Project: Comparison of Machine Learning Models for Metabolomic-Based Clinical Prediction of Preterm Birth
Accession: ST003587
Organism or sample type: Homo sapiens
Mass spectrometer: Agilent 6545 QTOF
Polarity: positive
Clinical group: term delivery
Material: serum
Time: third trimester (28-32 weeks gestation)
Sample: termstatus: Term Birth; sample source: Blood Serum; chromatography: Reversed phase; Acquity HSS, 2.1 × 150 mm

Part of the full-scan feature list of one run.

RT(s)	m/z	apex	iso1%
63	231.084	1.3e3	-
63	170.081	1.2e3	-
63	262.128	9.0e2	-
63	146.092	7.7e2	-
63	228.084	7.0e2	-
63	152.032	5.4e2	-
63	150.058	3.3e3	-
63	119.090	2.8e3	-
63	261.094	7.5e2	-
63	217.068	6.5e2	-
63	140.032	6.1e2	-
63	220.118	5.5e2	-
63	213.037	7.8e2	-
63	90.055	6.2e2	-
63	203.089	6.0e2	-
64	130.050	4.2e3	-
64	175.048	1.5e3	-
64	127.048	1.4e3	-
64	190.107	8.3e2	-
64	246.102	5.7e2	-
64	294.154	5.6e2	-
65	70.065	9.7e2	-
65	192.087	5.5e2	-
66	187.058	4.0e3	8
66	188.092	6.0e2	-
67	133.105	9.4e2	-
67	127.073	5.2e2	-
67	86.097	2.0e3	-
68	154.047	1.9e3	-
69	229.067	3.3e3	10
69	98.984	1.4e3	-
69	182.951	1.1e3	-
69	89.071	8.5e2	-
69	202.060	6.9e2	-
69	215.053	1.8e3	-
69	153.066	1.5e3	-
69	90.091	1.1e3	-
70	223.048	9.9e2	-
70	156.036	1.5e3	-
70	164.921	8.0e2	-
70	131.930	1.3e3	-
71	321.016	7.6e2	-
71	134.082	6.6e2	-
71	209.060	2.2e3	-
71	94.504	1.7e3	-
71	194.556	6.0e2	-
72	172.956	5.2e2	-
72	286.044	6.5e2	-
72	120.014	1.0e3	-
72	139.979	5.3e2	-
73	238.013	3.1e3	-
73	81.010	1.0e3	-
73	112.991	7.6e2	-
73	112.530	3.6e3	-
73	158.044	3.0e3	-
73	113.963	2.8e3	-
73	104.040	1.1e3	-
74	103.023	2.3e3	-
74	191.053	2.3e3	-
74	136.048	1.4e3	-
74	85.498	7.7e2	-
74	192.980	3.4e3	-
74	188.000	1.3e3	-
74	86.518	1.2e3	-
74	213.110	8.3e2	-
74	191.972	6.8e2	-
74	193.997	6.6e2	-
74	66.005	1.3e3	-
74	89.507	9.9e2	-
75	214.141	1.8e3	-
75	149.046	1.6e3	-
75	205.046	7.0e2	-
75	173.078	3.4e3	-
75	135.003	3.1e3	-
75	313.080	1.1e3	-
75	219.084	9.2e2	-
75	196.042	8.8e2	-
75	160.133	4.2e3	-
75	221.033	1.9e3	-
75	167.091	1.4e3	-
75	351.276	1.0e3	-
75	391.076	6.3e2	-
76	284.169	3.8e3	11
76	231.084	2.6e3	-
76	302.120	2.4e3	22
76	152.032	1.4e3	-
76	146.091	1.1e3	-
76	204.159	1.0e3	-
76	156.101	8.7e2	-
76	205.067	8.0e2	-
76	259.127	7.3e2	-
76	172.041	6.9e2	-
76	299.196	6.7e2	-
76	117.054	6.5e2	-
76	234.133	6.1e2	-
76	267.058	5.8e2	-
76	186.087	4.0e3	-
76	395.302	3.0e3	20
76	344.133	3.0e3	13
76	204.062	3.0e3	-
76	104.053	2.8e3	-
76	218.103	2.1e3	-
76	184.095	1.8e3	-
76	171.149	1.7e3	-
76	186.112	1.7e3	-
76	348.164	1.5e3	20
76	152.069	1.4e3	-
76	232.118	1.2e3	-
76	439.328	1.1e3	-
76	236.999	1.1e3	-
76	293.170	1.0e3	-
76	172.169	9.8e2	-
76	134.117	9.1e2	-
76	216.097	8.3e2	-
76	84.044	8.2e2	-
76	213.123	8.0e2	-
76	216.123	7.8e2	-
76	318.079	7.8e2	-
76	203.139	7.5e2	-
76	244.120	7.2e2	-
76	187.109	6.9e2	-
76	201.123	6.7e2	-
76	234.097	5.9e2	-
76	450.195	5.8e2	-
76	230.063	5.5e2	-
76	234.169	5.4e2	-
76	363.153	5.2e2	-
76	220.118	4.1e3	11
76	208.154	4.0e3	8
76	174.113	3.9e3	-
76	215.175	3.1e3	-
76	102.091	3.0e3	-
76	190.143	2.6e3	-
76	153.040	2.0e3	-
76	190.107	2.0e3	-
76	186.149	1.9e3	16
76	159.028	1.9e3	-
76	153.065	1.9e3	-
76	176.092	1.7e3	-
76	148.097	1.6e3	-
76	328.222	1.4e3	-
76	293.243	1.3e3	-
76	312.110	1.2e3	-
76	210.112	1.1e3	-
76	247.078	1.1e3	-
76	128.070	1.1e3	-
76	266.159	1.1e3	-
76	260.112	1.1e3	-
76	318.118	9.3e2	-
76	357.164	8.8e2	-
76	139.050	8.1e2	-
76	100.076	8.0e2	-
76	219.098	8.0e2	-
76	149.080	7.8e2	-
76	146.118	7.4e2	-
76	326.122	6.8e2	-
76	196.096	6.3e2	-
76	206.139	6.3e2	-
76	103.054	6.1e2	-
76	56.049	6.1e2	-
76	116.106	5.9e2	-
76	185.165	5.9e2	-
76	200.126	5.9e2	-
76	170.117	5.8e2	-
76	251.043	5.7e2	-
76	315.190	5.7e2	-
76	140.143	5.6e2	-
76	214.107	5.5e2	-
77	138.091	3.6e3	-
77	198.112	2.1e3	-
77	218.175	1.9e3	-
77	200.164	1.5e3	-
77	166.085	1.3e3	-
77	160.107	1.2e3	-
77	143.032	1.1e3	-
77	299.029	9.1e2	-
77	226.045	8.4e2	-
77	191.021	7.1e2	-
77	170.081	7.0e2	-
77	248.112	6.2e2	-
77	246.133	5.1e2	-
77	125.071	1.5e3	-
77	217.068	1.4e3	-
77	337.146	1.2e3	-
77	267.169	7.4e2	-
77	184.058	6.6e2	-
77	174.992	5.7e2	-
77	204.124	5.6e2	-
77	188.092	5.3e2	-
77	188.128	3.5e3	-
77	124.076	3.3e3	-
77	124.086	3.1e3	-
77	311.195	1.2e3	-
77	110.060	1.1e3	-
77	110.071	1.1e3	-
77	209.089	7.1e2	-
78	276.143	2.5e3	15
78	214.069	1.5e3	-
78	241.154	1.1e3	-
78	176.550	8.1e2	-
78	89.070	3.1e3	-
78	198.148	1.1e3	-
78	233.099	9.7e2	-
78	139.075	8.9e2	-
78	111.053	8.0e2	-
78	277.219	6.1e2	-
79	174.119	1.7e3	-
79	186.074	9.1e2	-
79	357.007	5.3e2	-
79	244.994	2.7e3	-
79	162.017	5.9e2	-
79	197.089	8.2e2	-
80	159.063	3.0e3	-
80	337.041	2.6e3	-
80	129.102	5.6e2	-
80	126.053	6.2e2	-
80	260.966	5.7e2	-
80	261.094	1.3e3	-
80	188.061	5.6e2	-
81	269.185	9.3e2	-
82	90.091	5.4e2	-
82	115.076	6.4e2	-
83	112.530	1.4e3	-
83	216.030	6.9e2	-
83	200.090	6.3e2	-
83	215.069	1.2e3	-
84	154.047	3.8e3	6
84	154.085	1.3e3	-
84	262.096	6.7e2	-
84	176.066	1.3e3	-
84	259.025	8.9e2	-
84	94.018	5.9e2	-
84	187.094	5.5e2	-
85	269.054	2.4e3	-
85	140.041	1.4e3	-
85	238.013	1.1e3	-
85	114.025	5.2e2	-
86	217.104	1.8e3	-
87	85.498	5.8e2	-
87	379.051	6.6e2	-
88	94.504	1.1e3	-
88	133.535	7.3e2	-
88	223.049	8.0e2	-
88	188.000	1.3e3	-
89	219.018	1.1e3	-
89	86.518	2.1e3	-
89	117.055	2.0e3	-
89	199.058	1.7e3	20
89	158.051	1.1e3	-
89	311.065	8.9e2	-
89	211.069	9.5e2	-
89	98.984	5.1e2	-
90	240.084	2.9e3	11
90	228.084	1.5e3	-
90	246.105	8.4e2	-
90	146.118	7.0e2	-
90	224.128	1.5e3	-
90	249.028	1.0e3	-
90	162.998	5.8e2	-
90	213.073	5.8e2	-
91	215.089	1.4e3	-
91	143.118	4.1e3	-
91	176.029	6.5e2	-
91	175.060	5.7e2	-
91	186.149	8.2e2	-
91	213.123	5.7e2	-
92	272.056	6.7e2	-
92	229.067	1.3e3	-
92	191.023	7.3e2	-
92	327.191	7.0e2	-
92	295.158	1.2e3	-
93	196.096	9.9e2	-
93	366.143	6.6e2	-
93	282.191	1.2e3	-
93	250.105	8.3e2	-
93	175.117	5.2e2	-
93	154.084	3.4e3	-
93	316.136	3.2e3	15
93	432.237	6.4e2	-
94	354.143	7.0e2	-
94	216.055	9.3e2	-
94	280.092	1.4e3	-
94	285.178	1.4e3	-
94	393.190	9.2e2	-
94	232.027	7.6e2	-
95	109.076	9.6e2	-
95	155.082	3.4e3	-
95	217.154	7.7e2	-
95	312.120	1.8e3	-
95	86.060	1.3e3	-
96	262.097	2.3e3	19
96	128.071	1.8e3	-
96	365.141	1.1e3	-
96	163.048	7.5e2	-
97	98.060	2.3e3	-
97	232.129	7.0e2	-
98	190.108	1.2e3	-
99	138.052	2.8e3	-
99	181.026	1.0e3	-
99	392.107	6.7e2	-
99	155.118	6.7e2	-
99	383.026	6.2e2	-
99	242.100	5.9e2	-
99	355.065	5.6e2	-
99	136.040	8.1e2	-
99	251.021	6.6e2	-
99	289.150	5.5e2	-
100	141.052	5.6e2	-
100	327.096	9.7e2	-
101	150.053	3.2e3	-
101	174.052	7.3e2	-
101	152.070	2.5e3	-
101	251.137	9.6e2	-
101	103.023	9.0e2	-
102	246.103	2.9e3	-
102	247.105	1.2e3	-
103	136.112	1.6e3	-
103	246.206	8.9e2	-
103	86.518	2.1e3	-
103	88.075	1.5e3	-
103	204.123	1.2e3	-
103	96.044	9.7e2	-
103	102.001	8.7e2	-
103	191.972	6.9e2	-
104	146.118	1.1e3	-
104	225.123	9.9e2	-
104	154.069	6.7e2	-
105	162.036	1.6e3	-
105	323.064	6.6e2	-
105	237.035	1.3e3	-
105	165.063	9.1e2	-
105	137.019	7.8e2	-
106	157.083	3.6e3	-
106	198.149	1.2e3	-
106	284.111	7.6e2	-
106	66.005	1.7e3	-
106	88.932	7.9e2	-
107	97.968	6.6e2	-
107	184.029	5.4e2	-
107	124.991	1.5e3	-
107	115.075	1.2e3	-
107	133.052	1.0e3	-
107	132.044	9.2e2	-
108	131.002	2.1e3	-
108	179.079	9.0e2	-
108	97.065	5.9e2	-
108	227.052	5.3e2	-
108	109.023	6.0e2	-
108	72.937	1.5e3	-
108	193.997	1.1e3	-
108	293.090	8.6e2	-
109	206.042	2.8e3	-
109	166.049	1.1e3	-
109	112.991	8.6e2	-
109	188.128	6.8e2	-
109	303.036	5.6e2	-
110	113.963	3.6e3	-
110	201.074	2.2e3	-
110	141.049	1.0e3	-
110	95.026	2.7e3	-
110	189.052	1.5e3	-
110	203.139	5.7e2	-
110	89.060	5.6e2	-
111	168.123	1.2e3	-
111	125.068	1.5e3	-
112	217.098	1.0e3	-
112	103.087	1.5e3	-
113	133.033	9.0e2	-
114	187.058	1.4e3	-
114	259.078	8.9e2	-
114	170.081	5.2e2	-
114	157.047	2.3e3	-
114	116.017	9.6e2	-
114	124.544	5.9e2	-
115	293.147	2.7e3	-
115	210.074	1.9e3	-
115	219.018	6.6e2	-
115	247.114	6.4e2	-
115	235.035	4.0e3	-
115	314.121	7.8e2	-
115	149.037	5.3e2	-
116	171.020	2.2e3	-
116	275.110	1.0e3	-
116	90.008	5.4e2	-
116	223.105	2.5e3	-
116	196.095	2.4e3	-
117	90.091	1.4e3	-
117	291.168	6.0e2	-
117	269.185	1.5e3	-
118	147.003	1.9e3	-
118	231.084	3.8e3	10
118	138.053	6.8e2	-
118	100.076	1.4e3	-
118	217.038	1.3e3	-
118	181.058	1.1e3	-
118	231.017	1.1e3	-
118	184.095	7.8e2	-
118	242.011	6.6e2	-
118	151.036	6.3e2	-
118	114.025	5.5e2	-
